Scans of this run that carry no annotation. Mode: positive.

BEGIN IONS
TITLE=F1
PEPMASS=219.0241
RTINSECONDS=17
82.064 25
84.079 179
112.074 43
113.080 22
114.089 21
124.070 20
126.090 69
127.093 39
128.068 32
128.103 155
138.090 46
140.068 28
143.032 28
146.077 25
152.104 37
156.099 259
157.103 50
158.081 23
172.095 91
182.113 60
199.114 59
200.126 999
201.131 130
202.131 20
217.124 51
END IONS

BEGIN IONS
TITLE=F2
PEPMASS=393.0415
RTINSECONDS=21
108.079 66
112.074 40
114.053 37
122.094 41
130.048 36
136.060 170
146.079 31
150.088 67
152.068 72
164.106 34
165.052 72
166.120 999
167.123 197
170.078 45
172.094 84
180.099 37
182.078 76
192.098 67
194.115 33
196.058 78
198.111 66
200.126 32
210.110 403
211.112 91
212.125 41
216.120 75
311.123 43
311.158 70
358.147 34
372.164 188
373.167 107
374.145 49
374.178 96
376.157 33
390.172 133
391.178 65
END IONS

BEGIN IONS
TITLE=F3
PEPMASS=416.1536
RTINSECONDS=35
103.052 31
120.079 999
121.082 85
127.038 41
136.061 38
145.026 61
149.059 68
150.088 61
160.072 38
162.086 33
163.037 596
164.040 104
164.068 33
166.084 562
167.088 61
167.114 82
192.064 43
196.057 31
198.111 51
199.109 37
216.123 53
218.084 30
234.113 42
259.076 27
273.056 28
282.120 43
329.147 84
330.145 35
331.127 57
331.155 35
397.163 35
398.180 30
413.155 28
413.190 59
414.180 89
416.149 44
END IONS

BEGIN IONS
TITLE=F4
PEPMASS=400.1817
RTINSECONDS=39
180.085 241
181.088 20
216.119 21
236.125 35
238.128 999
239.130 135
END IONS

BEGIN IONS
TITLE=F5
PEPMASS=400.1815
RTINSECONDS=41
180.085 305
181.088 38
216.121 46
236.126 57
238.128 999
239.130 141
250.139 22
268.147 21
312.146 24
381.203 37
END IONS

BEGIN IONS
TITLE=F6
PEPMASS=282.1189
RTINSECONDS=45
105.068 601
106.067 40
108.042 34
120.078 37
121.077 31
129.071 24
134.059 38
134.093 165
135.027 50
136.073 42
148.074 29
149.067 23
152.069 32
161.044 42
166.086 27
167.067 69
174.051 52
176.070 23
177.097 31
178.070 999
179.072 131
180.062 30
180.089 25
202.047 45
206.117 42
208.059 62
220.060 34
224.077 118
236.111 61
237.131 24
248.126 42
250.066 32
264.117 22
266.136 323
280.138 59
282.120 77
END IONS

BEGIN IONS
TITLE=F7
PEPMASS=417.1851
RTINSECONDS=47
120.078 57
134.095 36
146.094 72
147.101 56
148.075 28
148.110 999
149.112 119
150.089 24
162.087 33
163.036 132
164.040 105
164.104 50
165.042 31
174.088 31
175.121 135
176.104 188
189.137 23
191.115 36
192.102 30
199.120 31
210.108 26
216.124 35
226.118 29
255.146 31
273.155 36
301.153 28
315.132 124
317.144 47
319.164 32
330.152 30
333.141 47
335.161 33
345.142 65
353.174 23
363.156 95
381.163 74
END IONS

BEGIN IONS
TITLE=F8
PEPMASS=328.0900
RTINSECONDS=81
68.997 70
111.004 307
113.021 91
115.004 186
124.988 104
127.036 807
129.016 999
131.024 71
133.011 124
138.999 690
143.002 118
144.006 102
147.028 82
151.026 101
153.011 110
157.011 260
158.995 97
169.048 945
170.051 71
171.063 208
173.044 119
175.025 92
179.999 82
187.057 492
189.007 125
191.059 77
192.067 72
197.043 123
215.053 231
227.052 113
229.105 114
233.059 197
273.056 658
273.095 225
291.107 160
312.130 156
END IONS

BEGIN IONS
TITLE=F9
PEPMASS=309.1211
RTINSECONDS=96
68.996 80
111.005 346
113.022 98
127.036 485
128.041 49
129.016 999
129.064 48
139.001 712
140.004 54
146.057 51
147.025 134
155.070 48
157.011 145
159.112 64
169.047 385
170.051 63
171.064 63
187.057 224
197.038 51
215.053 209
233.063 253
291.102 67
END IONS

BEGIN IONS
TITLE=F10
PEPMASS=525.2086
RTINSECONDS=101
144.078 999
145.080 141
184.094 31
217.094 636
218.097 136
362.196 82
522.252 32
523.240 53
END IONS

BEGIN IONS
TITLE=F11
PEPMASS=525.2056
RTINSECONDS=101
130.063 57
144.078 999
145.080 80
216.125 54
217.095 792
218.100 66
327.153 54
362.171 51
362.197 102
363.197 60
441.194 49
523.247 61
END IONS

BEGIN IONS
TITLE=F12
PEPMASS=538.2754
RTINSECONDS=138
163.036 26
254.100 999
255.104 153
256.106 31
285.183 24
309.090 26
385.139 21
538.276 136
END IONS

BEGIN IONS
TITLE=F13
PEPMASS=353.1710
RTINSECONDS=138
89.036 25
117.031 55
135.041 142
145.026 178
150.090 21
163.036 999
164.040 69
173.103 25
192.136 93
201.101 68
216.118 26
219.109 46
238.145 26
268.153 32
308.193 39
309.202 25
335.156 96
336.191 38
337.194 26
353.170 235
END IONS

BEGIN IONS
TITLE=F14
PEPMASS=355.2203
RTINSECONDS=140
100.074 30
117.032 33
135.042 193
135.101 30
140.106 44
145.025 140
146.090 30
148.110 61
150.089 62
163.037 999
164.041 62
164.106 24
166.085 26
192.136 286
193.138 43
201.101 51
216.123 78
238.139 38
249.121 34
250.139 50
268.152 70
272.147 31
292.200 21
308.196 55
335.164 40
336.189 75
337.212 49
353.172 57
355.219 90
END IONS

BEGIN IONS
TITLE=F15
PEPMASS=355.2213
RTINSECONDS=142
100.074 40
117.098 34
135.042 142
136.108 34
140.105 41
145.026 265
146.095 45
148.112 49
150.091 96
163.036 999
163.121 84
164.042 79
166.084 34
176.103 47
178.116 44
192.136 479
193.136 51
198.112 54
216.122 148
228.130 30
236.123 32
238.142 186
247.186 32
250.142 62
254.138 75
268.152 133
272.148 109
286.163 50
290.182 45
308.196 117
309.199 30
335.151 30
336.191 97
337.211 79
353.173 44
355.219 186
END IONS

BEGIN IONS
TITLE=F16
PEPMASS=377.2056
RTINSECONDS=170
144.082 36
198.110 53
220.133 65
238.142 35
266.140 39
282.095 34
285.087 112
286.093 46
294.133 75
341.183 39
359.191 60
360.200 39
375.118 999
377.208 83
END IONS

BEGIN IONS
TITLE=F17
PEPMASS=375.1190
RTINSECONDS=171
127.036 40
134.098 33
188.104 38
192.101 39
196.095 34
198.110 84
220.125 32
243.074 53
266.135 52
271.106 47
285.082 138
311.097 35
356.145 39
359.196 67
373.178 83
375.117 999
END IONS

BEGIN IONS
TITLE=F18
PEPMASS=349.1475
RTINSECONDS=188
87.042 39
101.059 48
111.006 200
125.059 52
127.036 333
129.017 146
136.074 37
139.001 999
140.002 69
157.010 107
169.048 376
170.051 91
171.064 41
187.056 66
192.062 38
197.042 347
215.055 83
233.058 37
245.098 42
255.083 225
257.084 42
273.095 80
331.135 135
333.140 41
347.158 43
END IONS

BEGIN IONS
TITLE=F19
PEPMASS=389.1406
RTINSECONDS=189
83.049 36
97.027 33
109.024 31
110.072 35
120.081 62
123.080 48
136.073 69
137.093 43
148.072 51
151.037 34
160.075 32
177.053 31
178.050 31
190.086 34
194.079 59
207.063 32
208.095 47
213.035 60
214.063 36
214.134 31
238.110 34
255.042 34
271.075 127
273.056 91
274.059 37
285.093 115
292.112 35
331.098 426
332.104 49
370.169 35
372.183 40
387.185 73
389.140 999
END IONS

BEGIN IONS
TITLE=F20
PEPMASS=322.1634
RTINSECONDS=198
91.054 68
93.069 137
120.078 157
124.110 999
129.098 142
130.062 54
134.097 68
152.065 48
163.085 54
178.083 50
181.048 120
187.070 47
188.065 45
191.080 90
202.103 133
215.123 45
235.100 47
274.160 49
322.164 616
END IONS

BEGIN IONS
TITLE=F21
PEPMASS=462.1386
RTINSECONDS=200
117.031 28
120.079 31
124.036 313
126.088 22
127.037 42
134.056 25
137.059 22
144.078 27
145.025 368
149.056 30
152.069 26
156.078 26
177.052 999
178.054 98
178.086 22
179.058 38
180.097 32
182.047 56
188.062 26
208.027 71
216.120 28
227.102 23
234.108 27
258.127 32
276.123 25
285.121 50
301.115 21
303.048 422
303.132 46
304.056 32
321.094 81
327.086 25
442.191 37
459.235 32
460.189 44
460.253 68
END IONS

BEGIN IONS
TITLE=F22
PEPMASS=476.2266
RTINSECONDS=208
111.039 21
137.054 23
145.024 42
177.052 139
178.057 25
206.050 20
216.125 21
221.078 999
222.081 117
321.114 21
417.155 36
474.185 26
476.228 39
END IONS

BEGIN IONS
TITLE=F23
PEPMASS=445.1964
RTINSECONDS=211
84.078 24
107.047 34
120.080 18
128.072 22
136.072 18
148.107 22
151.035 45
175.119 20
177.053 23
192.099 18
208.093 22
214.094 19
233.079 39
236.084 18
240.085 19
248.124 40
249.104 23
251.135 65
261.118 23
268.116 21
288.106 20
297.143 166
306.169 24
315.123 29
353.174 20
358.182 39
366.104 18
386.149 25
417.203 25
424.190 21
429.212 18
442.172 25
442.239 31
443.167 25
443.236 45
445.195 999
END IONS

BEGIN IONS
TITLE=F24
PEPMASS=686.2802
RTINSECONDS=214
124.037 25
127.034 14
137.061 28
163.077 12
164.105 14
175.072 23
182.048 19
182.078 480
183.083 64
184.083 17
216.124 16
219.098 22
287.125 12
307.129 14
310.129 39
326.121 45
453.159 12
470.174 13
499.195 12
520.204 12
667.271 13
683.218 13
683.285 20
684.216 14
684.267 24
686.281 999
END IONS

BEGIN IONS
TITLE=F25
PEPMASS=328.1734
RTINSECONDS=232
82.064 70
100.076 28
109.097 36
117.031 149
128.068 142
137.094 86
145.026 779
146.028 32
149.059 118
165.088 24
177.052 999
178.056 100
205.097 24
328.174 42
END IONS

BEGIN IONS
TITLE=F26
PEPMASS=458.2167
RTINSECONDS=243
84.080 46
105.068 25
127.039 26
137.057 37
144.099 33
147.078 28
162.065 22
175.075 30
221.074 25
245.097 24
250.106 50
262.099 26
265.142 22
273.088 30
277.085 49
277.114 27
278.089 42
288.139 28
290.090 44
291.095 53
293.074 21
294.084 33
305.118 30
309.108 137
349.108 40
350.110 53
366.107 87
369.132 297
370.135 61
381.131 999
382.137 264
383.141 28
399.144 368
400.145 63
401.146 36
455.186 24
END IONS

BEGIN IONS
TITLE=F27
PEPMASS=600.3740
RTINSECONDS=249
95.083 8
104.106 16
105.067 8
107.082 14
113.057 312
114.060 26
115.036 13
119.083 16
121.099 9
131.084 9
133.098 17
139.072 10
141.052 47
142.061 14
143.067 20
145.099 24
147.113 14
159.063 38
159.114 17
183.102 11
185.131 12
187.144 34
200.125 13
201.134 19
253.191 16
293.173 12
299.198 11
343.225 37
344.226 9
361.234 88
362.239 25
363.247 10
422.324 53
423.329 11
598.356 11
600.373 999
END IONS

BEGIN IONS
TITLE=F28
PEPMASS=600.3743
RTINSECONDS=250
113.057 457
115.036 45
119.084 31
121.098 27
127.040 34
133.100 27
137.059 45
141.051 62
142.059 25
143.069 29
145.046 26
147.114 27
159.064 54
159.116 53
179.042 36
185.131 42
187.146 32
201.131 38
216.120 34
233.061 29
289.214 26
290.220 39
308.089 34
320.135 26
343.225 49
355.177 36
361.238 86
362.243 28
363.251 30
420.182 26
422.327 55
597.256 32
597.308 32
598.264 34
598.354 85
600.373 999
END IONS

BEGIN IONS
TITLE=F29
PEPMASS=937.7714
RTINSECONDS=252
85.027 151
91.037 45
97.026 60
109.027 39
115.074 67
127.037 201
145.047 934
146.051 61
161.132 45
163.057 999
164.061 65
167.104 78
253.193 73
271.204 214
272.204 43
289.090 56
289.214 917
290.217 212
325.112 704
326.113 71
415.319 99
416.320 36
433.331 419
434.332 106
451.267 425
452.270 103
453.276 32
487.160 31
595.384 756
596.385 280
597.391 85
757.435 498
758.440 240
759.447 64
919.491 51
920.501 32
END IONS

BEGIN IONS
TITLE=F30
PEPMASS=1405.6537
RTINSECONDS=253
85.027 46
97.027 21
115.073 33
127.037 68
145.047 301
163.058 425
164.061 27
167.104 47
271.204 92
289.090 51
289.214 999
290.217 192
325.111 579
326.115 72
415.319 145
416.324 44
433.330 598
434.334 181
435.339 28
451.268 269
452.272 76
487.165 64
577.369 21
595.384 698
596.386 236
597.392 51
613.321 27
757.438 344
758.441 139
759.443 41
919.491 30
1405.654 73
END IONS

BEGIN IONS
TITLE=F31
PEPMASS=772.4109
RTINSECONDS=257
85.028 23
107.084 29
121.100 24
129.054 35
133.098 39
147.113 37
157.101 27
159.113 43
198.111 58
199.143 23
211.147 27
216.122 32
225.165 22
240.121 28
258.131 48
267.209 46
276.141 53
285.217 25
299.198 25
402.174 76
418.171 37
419.179 29
420.185 266
421.189 63
436.184 94
437.182 22
438.196 999
439.199 213
440.201 33
754.405 136
755.410 58
756.398 24
769.403 22
770.267 28
770.391 77
772.411 919
END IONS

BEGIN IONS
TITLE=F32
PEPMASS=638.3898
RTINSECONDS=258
96.079 43
124.110 999
125.113 89
142.120 83
238.141 50
239.149 37
440.316 27
458.325 187
459.329 62
460.341 123
461.344 39
476.335 80
477.341 28
638.390 602
END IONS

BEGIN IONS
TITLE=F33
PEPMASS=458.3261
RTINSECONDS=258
81.069 26
93.069 62
99.043 23
124.110 371
125.114 54
135.078 38
142.119 447
143.124 37
145.046 25
157.106 31
159.115 24
187.146 55
238.144 97
239.150 94
253.189 26
289.212 28
317.065 203
455.174 26
456.189 38
458.326 999
END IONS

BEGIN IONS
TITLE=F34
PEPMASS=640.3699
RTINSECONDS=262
84.079 171
85.082 38
97.027 44
105.068 51
109.097 43
111.044 41
117.067 60
121.100 39
124.109 325
125.114 51
127.036 38
131.084 44
133.096 68
142.120 44
144.099 650
145.047 53
145.099 113
147.041 49
147.116 69
177.052 60
187.144 77
288.143 209
292.141 39
299.197 46
304.138 155
305.140 53
306.151 999
307.154 130
323.089 51
333.058 184
476.332 48
521.289 44
622.347 52
637.287 41
638.389 222
640.367 778
END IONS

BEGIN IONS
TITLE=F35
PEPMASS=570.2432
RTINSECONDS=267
85.027 162
107.082 230
121.098 159
129.053 198
133.099 373
145.099 344
147.113 189
157.099 159
158.994 188
159.112 241
173.130 202
185.011 656
201.006 202
201.161 309
203.019 412
213.162 202
219.015 362
245.030 337
261.026 812
279.037 999
305.052 391
317.051 573
321.045 219
326.155 223
331.068 287
335.061 204
349.078 167
377.075 373
389.077 398
391.089 190
393.068 192
399.182 576
399.686 314
405.070 232
467.107 303
570.242 378
END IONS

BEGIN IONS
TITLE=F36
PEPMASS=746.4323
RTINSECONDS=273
85.027 13
97.027 9
104.106 12
107.082 9
113.058 159
114.060 14
121.097 23
133.099 11
141.051 38
143.068 11
145.047 21
159.115 12
161.130 12
171.115 8
187.146 11
189.162 18
200.123 9
201.134 12
209.116 21
255.205 17
256.212 19
277.179 64
278.178 9
327.231 8
345.241 170
346.244 54
347.253 39
363.251 10
406.330 65
407.334 19
436.274 12
437.276 9
743.403 67
743.907 50
744.409 18
746.432 999
END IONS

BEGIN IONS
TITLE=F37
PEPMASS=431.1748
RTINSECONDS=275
81.068 74
98.973 79
107.087 73
119.084 142
121.100 98
133.100 125
135.111 70
143.002 67
145.052 77
145.100 99
149.132 79
158.994 181
161.026 77
170.028 65
170.995 153
177.005 88
182.030 74
182.995 89
189.161 125
191.038 129
194.990 69
200.042 120
201.003 690
202.007 82
219.013 683
237.025 392
261.025 926
262.027 92
279.036 999
295.102 79
321.048 163
353.178 117
357.168 83
375.190 81
429.162 146
429.197 64
END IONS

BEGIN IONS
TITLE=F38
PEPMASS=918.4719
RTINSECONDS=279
121.101 18
127.037 18
129.053 24
133.099 27
145.046 23
145.101 22
147.064 35
163.057 28
189.161 23
198.103 19
226.103 21
239.089 21
258.129 29
269.225 25
276.144 25
378.171 19
420.188 34
431.313 19
438.197 45
526.314 30
542.313 22
544.318 30
546.218 20
564.230 31
580.342 25
582.239 213
583.240 58
598.235 57
600.250 805
601.255 228
602.252 50
756.411 17
900.465 74
901.461 50
916.487 27
918.472 999
END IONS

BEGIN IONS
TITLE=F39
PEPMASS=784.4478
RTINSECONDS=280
85.028 19
96.079 27
121.099 17
124.110 759
125.113 60
127.037 27
142.121 17
145.046 56
189.161 20
238.141 54
239.147 17
306.152 38
374.267 33
424.318 32
442.331 352
443.333 92
444.345 111
445.348 33
460.341 217
461.345 68
622.396 19
784.449 999
END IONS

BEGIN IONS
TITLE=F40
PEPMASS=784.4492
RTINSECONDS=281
84.079 22
85.027 23
96.079 33
121.099 32
124.110 999
125.112 90
127.036 47
142.120 26
144.100 28
145.048 82
149.130 32
163.059 22
189.162 37
238.142 61
239.147 25
304.137 42
306.152 113
374.266 37
424.319 49
442.331 436
443.333 106
444.345 111
445.348 34
450.196 62
460.341 233
461.347 63
466.189 28
468.204 103
469.214 28
784.448 878
END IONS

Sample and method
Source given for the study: food metagenome
Acquired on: maXis
Setting: solid material, frozen
Material: paprika_ground
Extract: ethanol-water (19:1)
Method: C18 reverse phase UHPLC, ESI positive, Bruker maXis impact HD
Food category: food_source_plant
Project: GFOP - Food - Beverage - Data set 1
Tags: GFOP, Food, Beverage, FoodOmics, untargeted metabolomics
